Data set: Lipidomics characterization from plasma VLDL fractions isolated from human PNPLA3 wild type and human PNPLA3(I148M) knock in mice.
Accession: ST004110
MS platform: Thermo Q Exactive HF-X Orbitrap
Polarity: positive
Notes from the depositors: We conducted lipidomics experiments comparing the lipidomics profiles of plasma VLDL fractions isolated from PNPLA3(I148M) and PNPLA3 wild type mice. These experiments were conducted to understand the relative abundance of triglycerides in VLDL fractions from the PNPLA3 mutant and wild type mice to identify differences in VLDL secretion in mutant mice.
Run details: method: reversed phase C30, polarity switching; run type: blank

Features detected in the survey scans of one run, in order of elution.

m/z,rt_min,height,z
791.5918,12.06,1.5e5,-
576.5150,12.06,1.3e5,-
709.6908,12.08,4.6e5,-
648.6500,12.08,4.6e5,-
758.7136,12.08,4.3e5,-
224.8405,12.08,2.6e5,-
725.5776,12.08,2.2e5,-
219.1450,12.08,2.0e5,-
489.4780,12.08,2.0e5,-
384.3470,12.08,1.8e5,-
294.2275,12.08,1.7e5,-
265.2384,12.08,1.7e5,-
313.9958,12.08,1.3e5,-
756.6803,12.09,2.7e5,-
291.2534,12.09,1.8e5,-
290.2336,12.11,2.2e5,-
839.7928,12.11,1.9e5,-
294.9387,12.11,1.6e5,-
297.2032,12.11,1.2e5,-
710.7139,12.12,2.1e5,-
753.7188,12.13,3.5e5,1
724.7042,12.13,3.2e5,-
567.4918,12.13,3.0e5,-
549.5170,12.13,2.2e5,-
210.1601,12.13,2.0e5,-
387.3449,12.13,1.7e5,-
231.1199,12.13,1.7e5,-
356.2848,12.13,1.6e5,-
231.1590,12.13,1.6e5,-
509.4939,12.13,1.6e5,-
208.1330,12.13,1.5e5,-
548.4838,12.13,1.3e5,-
562.5745,12.13,1.3e5,-
218.1385,12.13,1.2e5,-
203.1390,12.15,1.8e5,-
327.1775,12.15,1.6e5,-
228.1167,12.15,1.6e5,-
323.2188,12.15,1.4e5,-
215.1754,12.15,1.3e5,-
495.4783,12.15,1.3e5,-
310.2228,12.15,1.2e5,-
668.6665,12.16,2.4e5,-
269.1606,12.16,2.1e5,-
210.1794,12.16,1.9e5,-
749.7244,12.16,1.7e5,-
313.1616,12.18,1.5e5,-
257.1358,12.20,2.2e5,-
307.0313,12.20,1.8e5,-
230.1750,12.20,1.7e5,-
241.1293,12.20,1.6e5,-
204.1172,12.21,1.9e5,-
747.6798,12.21,1.7e5,-
308.2428,12.21,1.3e5,-
750.7217,12.22,2.6e5,-
302.2335,12.22,1.6e5,-
307.2489,12.22,1.5e5,-
266.1384,12.22,1.5e5,-
295.2489,12.22,1.5e5,-
257.1721,12.22,1.4e5,-
240.1706,12.22,1.3e5,-
222.1348,12.22,1.3e5,-
640.5864,12.24,1.3e5,-
226.0119,12.25,1.3e5,-
689.5228,12.25,1.3e5,-
289.1620,12.27,2.1e5,-
204.1342,12.27,1.6e5,-
365.1923,12.27,1.2e5,-
556.5302,12.28,2.4e5,-
999.8695,12.28,2.0e5,1
266.1727,12.28,1.9e5,-
255.0747,12.28,1.3e5,-
354.2846,12.28,1.3e5,-
340.3322,12.28,1.3e5,-
293.1725,12.30,1.7e5,-
313.1981,12.30,1.6e5,-
256.1541,12.30,1.4e5,-
292.0140,12.31,1.5e5,-
260.1353,12.31,1.5e5,-
740.6999,12.31,1.2e5,-
455.3772,12.33,2.1e5,-
211.1804,12.33,2.1e5,-
356.2850,12.33,1.7e5,-
749.7247,12.33,1.6e5,-
323.1454,12.33,1.6e5,-
308.2429,12.33,1.6e5,-
214.1800,12.33,1.2e5,-
252.1445,12.34,2.0e5,-
540.5166,12.34,1.8e5,-
209.1648,12.34,1.5e5,-
251.1253,12.34,1.5e5,-
248.1351,12.34,1.4e5,-
295.2126,12.34,1.4e5,-
216.1593,12.34,1.3e5,-
717.5554,12.34,1.2e5,-
244.1403,12.36,1.8e5,-
685.2040,12.36,1.8e5,-
309.1303,12.36,1.4e5,-
550.4841,12.36,1.2e5,-
568.5483,12.36,1.2e5,-
576.5155,12.37,1.4e5,-
256.1906,12.37,1.2e5,-
213.1709,12.37,1.2e5,-
673.5288,12.39,1.9e5,-
266.1964,12.39,1.4e5,-
551.2409,12.39,1.4e5,-
240.1805,12.42,1.7e5,-
337.2343,12.42,1.5e5,-
227.1004,12.42,1.5e5,-
291.2534,12.42,1.4e5,-
204.1173,12.43,1.8e5,-
239.0800,12.43,1.6e5,-
322.1858,12.43,1.6e5,-
633.6300,12.43,1.5e5,-
606.6021,12.43,1.4e5,-
210.1601,12.45,1.8e5,-
231.1590,12.45,1.5e5,-
208.1331,12.45,1.2e5,-
244.1655,12.46,2.1e5,-
317.1567,12.46,2.1e5,-
231.1349,12.46,1.6e5,-
751.6327,12.46,1.6e5,-
279.1577,12.46,1.5e5,-
241.0696,12.46,1.5e5,-
733.5505,12.46,1.2e5,-
265.2384,12.46,1.2e5,-
280.1758,12.47,1.7e5,-
689.5241,12.47,1.5e5,-
786.6841,12.49,1.3e5,-
228.1168,12.49,1.2e5,-
295.2127,12.50,1.4e5,-
258.1561,12.50,1.3e5,-
313.1616,12.50,1.3e5,-
293.2086,12.50,1.2e5,-
509.4940,12.52,1.3e5,-
725.6880,12.52,1.3e5,-
267.1569,12.53,1.7e5,-
405.1254,12.53,1.4e5,-
256.1906,12.55,1.6e5,-
251.1253,12.55,1.5e5,-
365.1922,12.55,1.3e5,-
338.2172,12.55,1.3e5,-
277.0692,12.55,1.2e5,-
248.1240,12.56,1.9e5,-
356.9091,12.56,1.6e5,-
294.2275,12.56,1.4e5,-
226.1297,12.58,1.6e5,-
353.9359,12.59,1.8e5,-
390.2976,12.59,1.4e5,-
281.1723,12.59,1.3e5,-
522.5976,12.59,1.3e5,-
293.1965,12.59,1.3e5,-
220.9345,12.59,1.2e5,-
478.4813,12.61,2.0e5,-
257.1722,12.61,1.7e5,-
625.5521,12.61,1.6e5,-
229.1046,12.61,1.4e5,-
740.6998,12.61,1.3e5,-
392.3366,12.61,1.3e5,-
798.7198,12.61,1.2e5,-
728.6737,12.61,1.2e5,-
576.5149,12.62,1.6e5,-
297.1670,12.62,1.5e5,-
280.0965,12.64,1.3e5,-
254.9074,12.64,1.2e5,-
222.1347,12.67,1.7e5,-
551.2407,12.67,1.2e5,-
252.9093,12.68,1.5e5,-
476.3066,12.68,1.5e5,-
414.2694,12.68,1.4e5,-
356.2851,12.68,1.4e5,-
242.0346,12.70,1.6e5,-
266.1727,12.70,1.4e5,-
256.0868,12.70,1.2e5,-
652.5705,12.71,2.1e5,-
313.9959,12.74,1.2e5,-
207.0853,12.75,1.6e5,-
333.2395,12.75,1.3e5,-
340.3321,12.75,1.3e5,-
360.3233,12.75,1.3e5,-
323.2189,12.75,1.2e5,-
224.1499,12.78,1.5e5,-
297.1669,12.78,1.4e5,-
214.0498,12.78,1.4e5,-
430.3640,12.78,1.4e5,-
651.5666,12.80,3.9e5,-
761.6722,12.80,1.6e5,-
226.0120,12.80,1.3e5,-
834.6151,12.81,1.7e5,-
307.0312,12.81,1.5e5,-
517.5098,12.81,1.5e5,-
231.1349,12.81,1.3e5,-
226.0991,12.83,1.6e5,-
255.1448,12.83,1.4e5,-
685.2038,12.84,1.4e5,-
254.1609,12.86,1.7e5,-
408.3320,12.86,1.6e5,-
309.2032,12.86,1.6e5,-
465.3960,12.86,1.2e5,-
228.1455,12.86,1.2e5,-
466.4048,12.87,2.6e5,-
